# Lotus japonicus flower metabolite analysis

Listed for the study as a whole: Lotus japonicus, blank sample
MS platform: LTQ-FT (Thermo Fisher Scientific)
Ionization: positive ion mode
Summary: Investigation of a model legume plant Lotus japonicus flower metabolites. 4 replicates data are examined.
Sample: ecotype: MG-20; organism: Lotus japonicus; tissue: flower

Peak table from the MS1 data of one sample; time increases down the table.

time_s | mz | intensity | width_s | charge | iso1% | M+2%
2974 | 388.255 | 2.0e3 | 9 | - | - | -
2977 | 240.181 | 1.6e4 | 3 | - | - | -
2977 | 372.260 | 2.5e3 | 53 | - | - | -
2977 | 285.210 | 1.4e3 | 12 | - | - | -
2982 | 600.273 | 5.4e3 | 5 | - | - | -
2982 | 388.255 | 1.7e3 | 21 | - | - | -
2985 | 261.131 | 1.3e3 | 13 | - | - | -
2987 | 992.461 | 1.4e3 | 7 | - | - | -
2989 | 253.220 | 2.8e3 | 12 | - | - | -
2990 | 217.104 | 9.5e3 | 5 | - | - | -
2990 | 392.288 | 1.6e3 | 22 | - | - | -
2991 | 324.206 | 5.2e3 | 4 | - | - | -
2992 | 488.177 | 1.2e4 | 11 | - | - | -
2994 | 973.504 | 1.7e4 | 10 | 1 | 50 | 20
2995 | 493.133 | 5.1e3 | 5 | - | - | -
2995 | 447.129 | 4.0e3 | 11 | - | - | -
2995 | 995.486 | 2.9e3 | 5 | - | - | -
2995 | 294.259 | 2.4e3 | 21 | - | - | -
2996 | 502.265 | 1.7e3 | 14 | - | - | -
2997 | 830.384 | 4.2e3 | 7 | - | - | -
2997 | 813.358 | 3.0e3 | 6 | - | - | -
2998 | 394.207 | 3.7e3 | 5 | - | - | -
2999 | 1335.630 | 2.3e3 | 7 | - | - | -
2999 | 239.149 | 1.6e3 | 5 | - | - | -
3000 | 249.202 | 1.2e3 | 5 | - | - | -
3004 | 287.161 | 4.6e3 | 6 | - | - | -
3012 | 324.208 | 3.2e3 | 5 | - | - | -
